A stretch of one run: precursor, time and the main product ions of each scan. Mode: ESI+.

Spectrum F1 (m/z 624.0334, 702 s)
Strong, over 25%: 622.0288
Medium, 5 to 25%: 477.9897 540.0052 558.0156
Weak, up to 5%: 393.9688 475.9931

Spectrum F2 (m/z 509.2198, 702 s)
Strong, over 25%: 509.2205
Medium, 5 to 25%: 507.3840
Weak, up to 5%: 112.9962 190.0139 191.0758 203.9923 223.2463 226.0439 235.1228 254.9265 267.0384 270.9309 290.9787 310.8370 322.0278 332.9956 337.0523 340.7262 348.1634 368.0909 382.7409 384.9413 409.1026 415.1192 423.0664 438.7455 450.1267 473.0842

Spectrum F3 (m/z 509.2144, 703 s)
Strong, over 25%: 509.2130
Medium, 5 to 25%: 93.0676 111.1138 158.0064 181.0238 185.8806 187.0201 240.9068 259.2038 323.0131 325.9635 331.2061 338.1187 339.8058 350.8760 368.9911 427.8176
Weak, up to 5%: 149.9853 153.9379 174.0820 237.8928 241.0642 247.9111 301.1432 311.7524 394.0498 414.1997 470.0229

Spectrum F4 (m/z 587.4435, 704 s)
Strong, over 25%: 587.4395
Medium, 5 to 25%: 299.1374
Weak, up to 5%: 119.0863 175.9517 205.0674 225.0592 226.9418 227.9700 239.1115 253.0673 257.9540 284.1028 290.0166 300.1415 306.2039 313.2028 319.0633 330.1723 331.1699 371.1669 407.9209 442.6798 469.0323 481.7435 497.2054 539.8018 558.0231 583.0107

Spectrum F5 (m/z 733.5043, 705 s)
Strong, over 25%: 184.0634 733.5018
Weak, up to 5%: 136.0512 144.0697 146.9542 157.1217 178.9524 180.1430 182.1441 183.7841 223.0952 247.0692 266.2715 332.2895 342.2880 349.7605 351.9833 392.4176 419.4014 444.7636 448.9865 462.7963 493.1115 519.2269 536.9711 562.5512 567.0342 704.8314

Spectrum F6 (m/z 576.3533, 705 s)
Strong, over 25%: 576.3561
Medium, 5 to 25%: 125.0255 133.0745 144.0719 146.0328 185.0014 188.1001 189.1447 211.0540 237.9475 251.0373 292.0665 303.1383 307.0887 310.0644 314.1272 319.1710 327.1571 377.2037 378.2119 399.1162 469.9566 487.3067 510.8219 519.2300 525.2563 557.2787 569.2684

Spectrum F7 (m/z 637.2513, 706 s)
Strong, over 25%: 336.9950 393.0528 525.1354 581.1935 582.1956 637.2512
Medium, 5 to 25%: 147.1047 239.0270 337.9980 394.0565 469.0789 526.1394 583.2019
Weak, up to 5%: 161.1185 295.0879 470.0805

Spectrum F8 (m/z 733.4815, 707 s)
Strong, over 25%: 184.0578 733.4804
Medium, 5 to 25%: 185.0611
Weak, up to 5%: 58.0469 101.0607 211.0706 245.0630 267.2405 292.1425 295.0715 335.1187 336.8603 369.8740 370.1302 398.8578 413.8506 448.0298 550.9825 557.9516 590.5233 637.2626 646.9016 659.2651 661.2928 679.2935 683.3403 708.2725 729.6900

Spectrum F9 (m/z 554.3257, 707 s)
Strong, over 25%: 554.3251
Medium, 5 to 25%: 125.1195 133.0750 135.0912 159.0161 166.0707 173.9804 184.9904 188.0864 199.0826 200.0373 219.1131 236.0338 262.9138 264.2498 284.2366 314.1070 338.1493 363.8057 369.1866 384.2195 409.7244 453.6980 472.3062 492.7256 497.2347 525.1417 546.3546

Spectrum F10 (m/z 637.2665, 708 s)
Strong, over 25%: 337.0035 393.0618 525.1476 581.2070 582.2104 637.2657
Medium, 5 to 25%: 147.1082 239.0324 394.0640 469.0882 526.1490 583.2122
Weak, up to 5%: 148.1135 161.1232 295.0880 338.0079 470.0890

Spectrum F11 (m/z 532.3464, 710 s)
Strong, over 25%: 307.1052 532.3484
Medium, 5 to 25%: 124.9965 126.9666 133.0844 135.1073 136.0606 144.0728 154.9396 160.9549 178.1140 199.9942 221.1332 250.0423 283.0400 294.1491 295.8869 302.0251 324.2660 360.3081 363.1594 372.7326 404.3195 407.6936 413.1097 419.2168 449.9756 478.9393

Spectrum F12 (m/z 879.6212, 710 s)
Strong, over 25%: 879.6194
Medium, 5 to 25%: 125.0010 184.0655 252.2663 284.0676 337.1742 379.1999 415.1606 456.9640 457.2529 467.2488 497.2643 525.5541 538.6262 546.6412 547.5804 559.0497 573.7618 576.5792 598.0195 599.4932 617.3396 655.8065 707.4917 739.0297 801.4429 820.8777
Weak, up to 5%: 373.1894

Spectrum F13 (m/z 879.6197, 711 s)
Strong, over 25%: 879.6228
Medium, 5 to 25%: 213.2198 363.1891 519.2537 813.9619
Weak, up to 5%: 124.1203 135.1163 136.0745 179.1023 179.1928 187.0630 199.1743 222.0888 256.1707 265.0724 281.1305 346.2907 408.3363 429.2801 441.7953 500.7369 534.5193 615.8493 623.8118 663.9203 728.1120 752.9988 833.6560

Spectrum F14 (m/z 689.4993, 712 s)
Strong, over 25%: 689.5029
Medium, 5 to 25%: 184.1006
Weak, up to 5%: 117.0919 149.0220 162.9026 175.1369 209.0017 271.2602 273.1065 291.7677 291.9885 305.2395 337.0832 339.0604 365.8875 381.2892 389.7819 402.2298 451.3176 457.3935 500.8659 507.3550 515.1709 551.3268 565.0773 589.5965 603.2322 686.1370

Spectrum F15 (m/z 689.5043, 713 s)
Strong, over 25%: 689.5059
Medium, 5 to 25%: 184.0695
Weak, up to 5%: 169.0950 173.9788 191.0314 197.0732 214.2180 217.1928 252.8699 270.3346 285.8059 381.0100 399.9250 408.8869 452.3234 477.8832 479.7100 510.3325 511.9188 524.9760 590.6301 602.7249 622.0459 624.2689 633.4556 657.9875 658.9822 667.2077

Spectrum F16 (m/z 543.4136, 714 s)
Strong, over 25%: 543.4131
Medium, 5 to 25%: 97.9682 456.1107
Weak, up to 5%: 117.9906 120.0747 123.9499 138.0503 168.0137 178.1672 239.9224 243.8392 251.1155 275.9623 279.3105 327.0033 330.9909 347.0570 350.1857 399.8137 400.1238 403.6863 425.2906 443.8618 457.9677 462.0857 500.3457 510.3370 537.5338

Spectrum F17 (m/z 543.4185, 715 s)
Strong, over 25%: 543.4153
Weak, up to 5%: 96.0893 136.0631 144.0712 176.1342 209.0782 217.8836 245.1154 256.9373 275.6936 275.8124 301.1372 312.0482 319.1920 327.1498 329.1554 338.2000 350.6722 392.1946 411.9870 419.6721 436.7705 448.0925 478.1522 497.2599 505.7040 516.0599 534.1700

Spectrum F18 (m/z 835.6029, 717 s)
Strong, over 25%: 184.0715 835.6036
Medium, 5 to 25%: 259.1053 300.1618 577.5062 651.5264
Weak, up to 5%: 149.1568 151.1467 157.9893 159.0865 163.1146 173.1344 176.9714 207.9986 213.1707 213.2201 287.1405 305.9788 336.2070 369.2709 379.1452 440.4380 450.4477 536.2209 652.5161 653.5364 670.7090 830.3604

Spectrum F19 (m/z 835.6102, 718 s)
Strong, over 25%: 835.6077
Medium, 5 to 25%: 184.0724 185.0784 651.5214 653.5566
Weak, up to 5%: 126.0052 126.0566 139.9485 148.0821 241.2614 242.0184 250.1159 252.7446 264.2652 302.2135 319.2303 326.3298 370.2029 425.7241 445.2397 557.1154 565.9662 577.5221 613.8193 638.5594 652.5421 653.6462 826.3801

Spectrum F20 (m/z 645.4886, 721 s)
Strong, over 25%: 645.4902
Medium, 5 to 25%: 133.0860 133.1089 147.0872 158.9565 185.9965 203.0593 312.1816 318.9532 347.0219 347.1886 365.1982 369.1976 375.2454 383.1766 383.8617 426.2532 440.1164 454.9854 507.3456 590.2388 641.9341
Weak, up to 5%: 173.9607 257.0797 327.1525 399.1727 545.8748 575.5062

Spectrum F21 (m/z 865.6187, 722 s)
Strong, over 25%: 184.0738 865.6179
Medium, 5 to 25%: 109.1043 119.0833 129.1032 170.1385 183.0829 257.1339 261.9308 279.1865 281.9758 283.0148 306.9626 341.1373 386.4755 390.0004 392.2333 467.3773 491.0470 544.6958 560.7291 585.9053 603.5241 605.5554 644.7121 709.5568 756.3210 858.4270

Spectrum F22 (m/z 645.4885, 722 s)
Strong, over 25%: 645.4879
Weak, up to 5%: 124.1246 149.1313 237.1540 264.2683 284.8066 298.8536 301.1603 308.1722 310.1819 321.2435 328.1707 347.2292 347.2848 350.9580 367.7095 389.2453 403.7049 424.0891 463.2780 469.9419 475.4867 523.0143 529.7502 566.4578 622.9041 623.3903 626.3120

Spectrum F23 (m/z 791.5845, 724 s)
Strong, over 25%: 184.0730 791.5827
Medium, 5 to 25%: 185.0773 605.5504 606.5508 789.6130
Weak, up to 5%: 125.0000 186.0787 265.2597 603.5280 604.5317 607.5673 788.6070

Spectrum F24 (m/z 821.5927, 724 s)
Strong, over 25%: 184.0746 821.5917
Medium, 5 to 25%: 69.9414 133.0837 173.1306 177.1105 179.1825 185.0760 186.0752 250.0907 265.2581 283.8247 285.9921 309.8461 357.2233 361.2621 369.3330 389.3099 445.2271 450.1943 456.1947 476.1980 558.0166 618.4869 633.5840 634.5823 634.6274 639.5241

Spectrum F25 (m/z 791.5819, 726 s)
Strong, over 25%: 184.0730 791.5854
Medium, 5 to 25%: 185.0771 605.5472 788.6105
Weak, up to 5%: 124.9999 603.5361 606.5472 789.6088

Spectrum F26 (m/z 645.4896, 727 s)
Strong, over 25%: 645.4893
Medium, 5 to 25%: 164.9209 173.9633 207.1558 240.1018 279.2321 304.0789 310.1637 312.1596 317.1807 340.1467 348.7311 416.9152 483.1940 543.6154 556.3039 643.5114
Weak, up to 5%: 188.0162 214.1168 236.9980 311.1597 352.7964 388.2046 441.7275 461.9997 566.8175 594.1715 640.6706

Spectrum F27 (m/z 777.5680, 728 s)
Strong, over 25%: 184.0737 777.5663
Medium, 5 to 25%: 125.0365 145.1002 160.9501 185.0718 195.8366 203.1839 214.0726 234.0785 339.2898 339.3553 385.2416 400.9857 440.1330 454.4979 485.6966 508.0309 513.3089 516.0190 535.8250 536.2990 560.4702 569.7981 591.5315 759.5387 774.6298 775.5775

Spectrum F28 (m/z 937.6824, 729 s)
Strong, over 25%: 937.6836
Medium, 5 to 25%: 117.0904 120.0840 137.1139 159.0955 183.1031 190.9041 197.1364 213.1566 240.1713 276.1336 328.0939 395.2455 411.2956 471.2734 509.9539 530.0057 539.3083 550.1830 584.9476 594.8684 596.6446 600.2722 608.7908 624.9145 637.3286 796.5404 815.4451

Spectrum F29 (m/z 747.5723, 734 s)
Strong, over 25%: 184.0763 747.5697
Medium, 5 to 25%: 185.0786
Weak, up to 5%: 90.0688 118.0035 124.9987 131.1373 133.0884 135.9657 162.9845 186.0758 239.2384 270.0989 316.2455 387.2410 413.2335 415.2077 423.7245 459.1947 506.8312 518.1394 521.9653 529.2842 648.3225 704.0895 717.9872 744.6296 744.9905

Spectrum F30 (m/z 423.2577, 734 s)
Strong, over 25%: 116.9853 126.9688 152.9984 153.0230 158.9976 159.0323 160.9920 170.9982 173.0146 174.9921 176.9885 184.9873 185.0149 187.0288 189.0108 191.0049 195.0676 199.0291 213.0448 283.1225 395.2332
Medium, 5 to 25%: 143.0001 181.0523 203.0235 341.2090 343.2035 359.2166 379.2153

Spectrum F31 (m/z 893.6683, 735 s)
Strong, over 25%: 893.6678
Weak, up to 5%: 117.1003 120.1006 245.9193 252.0449 262.3186 281.1804 291.2689 297.7125 310.1107 330.0808 335.0834 362.7399 422.0604 486.0428 501.8716 542.8516 556.3141 557.9703 562.5247 568.5045 595.1907 629.5788 630.5559 634.8492 692.8211 719.1595 889.2556

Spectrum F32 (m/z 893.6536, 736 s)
Strong, over 25%: 893.6586
Medium, 5 to 25%: 527.4944 629.5312
Weak, up to 5%: 184.0730 189.1662 206.0880 250.2583 279.0240 306.0000 309.3052 352.9733 353.4291 383.7737 394.0400 433.3595 459.6674 464.1489 466.6790 487.1234 499.2895 504.3613 540.9606 544.8882 607.1373 623.0010 756.6248 856.4922 891.3271

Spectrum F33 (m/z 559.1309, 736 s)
Strong, over 25%: 557.4399 559.1334
Medium, 5 to 25%: 158.9672 163.9097 173.7910 199.0270 216.9249 224.0082 224.0707 225.0580 228.1326 229.0462 261.0640 268.9757 289.0030 299.0648 301.0672 332.2719 341.1938 345.0008 357.0743 358.0725 365.0553 372.1229 410.7584 426.0826 502.1450 519.7713

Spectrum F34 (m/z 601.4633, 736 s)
Strong, over 25%: 601.4648
Medium, 5 to 25%: 109.1027 167.0163 173.0084 181.0560 182.0470 184.0721 241.1512 247.2018 301.1451 303.1450 321.2407 332.0219 344.9897 349.2004 349.9511 407.1767 436.3481 444.3024 455.1314 464.1403 505.5762 507.3611 515.8586 553.0806 560.3079 599.4470 599.5206

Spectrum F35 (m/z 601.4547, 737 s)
Strong, over 25%: 601.4566
Medium, 5 to 25%: 156.9932 176.1042 184.0715 189.9045 230.1264 237.0131 262.2458 291.7992 301.2219 308.8245 315.8326 322.2375 329.2402 335.1419 335.2183 376.9789 383.2648 398.2464 398.9211 441.6588 445.3132 458.9095 472.6758 477.1592 515.2582 530.6470 598.5808

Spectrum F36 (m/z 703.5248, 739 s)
Strong, over 25%: 184.0716 703.5240
Medium, 5 to 25%: 127.0504 164.0933 185.0729 239.2225 338.1811 339.1873 365.2934 424.0482 445.3233 550.9991 701.5983
Weak, up to 5%: 121.1058 182.0203 226.0566 226.2240 301.2023 333.1883 341.2000 350.1620 364.2403 407.2553 529.3106 589.4414 595.9696 642.7390 655.4908

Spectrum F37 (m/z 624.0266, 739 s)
Strong, over 25%: 622.0225
Medium, 5 to 25%: 539.9995
Weak, up to 5%: 393.9664 455.9815 475.9892 477.9844 558.0096 624.0268

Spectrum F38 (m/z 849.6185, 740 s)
Strong, over 25%: 849.6165
Medium, 5 to 25%: 120.0820 126.0553 184.0705 187.0345 246.8235 253.1182 258.1013 280.0105 311.0583 373.1845 445.2730 521.1154 562.2026 593.9865 628.5018 639.3168 659.3184 661.6059 662.5839 662.6218 671.2437 840.0928
Weak, up to 5%: 252.1104 372.7201 491.3947 621.5396 712.5235

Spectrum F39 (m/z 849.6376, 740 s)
Strong, over 25%: 849.6368
Medium, 5 to 25%: 184.0738
Weak, up to 5%: 132.9961 158.9637 173.1330 180.8786 253.1242 285.2872 304.9468 310.1618 325.1933 333.1127 339.3015 367.8519 450.4409 528.8007 583.7743 605.5607 612.3068 624.5560 636.8112 648.4716 661.6171 662.6295 691.2075 708.8891 712.6942 848.0050

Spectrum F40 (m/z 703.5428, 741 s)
Strong, over 25%: 184.0756 703.5402
Weak, up to 5%: 95.0925 125.0004 127.9917 135.1158 154.0352 170.0004 181.0658 186.0777 202.9970 231.0534 240.0799 275.2708 280.1235 290.2948 339.2948 340.2908 340.3568 340.8594 359.3013 364.3149 385.2899 415.2748 437.2248 563.5552 571.0356 701.1200

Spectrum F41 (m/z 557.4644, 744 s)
Strong, over 25%: 557.4630
Medium, 5 to 25%: 149.1191 176.0070 193.1348 197.0859 207.1514 216.0717 237.9161 249.0570 249.1699 271.0519 278.0742 279.1425 307.2770 310.2110 310.9712 331.0231 368.7496 373.2407 379.2401 387.8043 388.8188 406.2365 415.2485 415.4267 416.2861 441.3144 471.4007

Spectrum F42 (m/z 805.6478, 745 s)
Strong, over 25%: 184.0847 805.6495
Medium, 5 to 25%: 161.0030 186.0949 201.9941 208.0107 247.0693 274.1047 291.1358 292.9941 354.3247 357.2568 361.3602 389.3145 426.8505 431.1943 466.7921 552.2763 577.5372 595.4400 595.5904 621.5298 629.6240 658.5545 667.3887 718.6422 735.3752 749.5554

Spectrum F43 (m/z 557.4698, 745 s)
Strong, over 25%: 557.4700
Medium, 5 to 25%: 122.1163 154.1389 158.0555 158.9990 163.0246 169.2065 175.0219 181.1682 184.0866 199.1059 231.8933 251.9235 283.1662 287.1844 290.9086 296.9715 298.1613 339.2387 339.3216 357.2360 456.9069 460.2143 474.6715 478.3575 511.1993 527.4205 550.5959

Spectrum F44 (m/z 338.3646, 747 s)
Strong, over 25%: 100.0830 107.0916 109.1078 111.0878 114.0992 121.1096 135.1249 139.1195 142.1329 149.1428 163.1597 191.1920 296.3513 303.3238 321.3350 338.3647
Medium, 5 to 25%: 93.0762 97.0709 97.1074 100.1185 125.1039 128.1163 150.1475 156.1476 167.1556 170.1640 184.1826 268.2786

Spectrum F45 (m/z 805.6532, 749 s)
Strong, over 25%: 184.0851 805.6529
Medium, 5 to 25%: 339.3033 628.5944
Weak, up to 5%: 133.0925 149.1460 159.0874 183.9191 185.0917 196.0722 208.0144 223.1216 260.0214 301.2908 307.1258 327.2317 341.1856 342.3358 363.2421 378.2721 412.2518 419.0236 419.7808 467.3051 492.2476 493.8366 620.6158 747.3340

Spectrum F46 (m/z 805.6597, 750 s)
Strong, over 25%: 184.0858 805.6597
Medium, 5 to 25%: 107.9755 146.9936 151.1569 183.0590 184.1124 214.2464 239.2515 267.3022 302.3571 372.1685 406.8728 468.4401 738.4010 749.4941
Weak, up to 5%: 120.9804 177.0126 183.7778 265.3039 275.9906 341.3171 384.7596 513.3250 598.8868 661.6406 803.5104 803.6175

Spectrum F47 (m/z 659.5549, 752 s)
Strong, over 25%: 659.5549
Medium, 5 to 25%: 45.9667 101.0649 148.9366 153.0622 158.9843 159.9905 161.1492 169.9857 181.0104 193.0408 211.1160 274.8597 291.2522 299.1690 301.1630 334.1505 342.8547 354.9661 368.6993 375.2321 381.3329 403.9639 577.5984 655.9981 656.5714 656.9941 657.5089

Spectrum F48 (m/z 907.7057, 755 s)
Strong, over 25%: 907.7050
Medium, 5 to 25%: 155.0157 184.0845 221.1253 264.3022 283.0298 288.9937 294.1530 342.3423 381.3144 423.4564 498.3229 538.1877 555.1793 564.7751 577.5160 581.2098 599.5678 616.9269 629.5564 747.5171 850.5142
Weak, up to 5%: 104.1119 445.7534 463.2634 507.1074 603.5719 768.5765

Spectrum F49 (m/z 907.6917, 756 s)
Strong, over 25%: 907.6904
Medium, 5 to 25%: 135.1154 136.0784 147.0190 201.1265 218.8580 219.2257 221.0839 283.0277 284.0269 306.9921 364.3809 377.4425 478.3483 544.9804 609.8784 777.4805 811.1655
Weak, up to 5%: 184.0712 194.9641 251.0669 295.8902 506.1384 506.3710 547.1218 721.3326 782.3823 903.7448

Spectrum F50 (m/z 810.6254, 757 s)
Strong, over 25%: 184.0774
Medium, 5 to 25%: 125.0013 146.9860 208.0042 597.8815 605.5640 627.5507 628.5533 629.5613 810.6251
Weak, up to 5%: 107.0903 120.9692 123.1203 143.0381 149.1355 163.1105 163.1529 185.0811 203.1833 208.0954 217.2377 244.1482 446.7131 476.0856 481.4179 571.6189 739.5391 751.5639

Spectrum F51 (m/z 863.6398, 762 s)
Strong, over 25%: 863.6388
Medium, 5 to 25%: 68.0739 120.9692 124.9987 150.1356 184.0733 197.0792 207.9994 359.2060 362.3283 404.7121 425.7282 514.2215 546.7762 579.5440 602.5348 604.5278 605.5483 605.5564 612.3231 666.4901 671.6675 680.6561 694.7982 695.4428 725.5471 732.0667 843.6172

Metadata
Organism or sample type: Homo sapiens
MS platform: maXis
Sample: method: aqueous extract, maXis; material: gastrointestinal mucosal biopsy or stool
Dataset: Human dataset
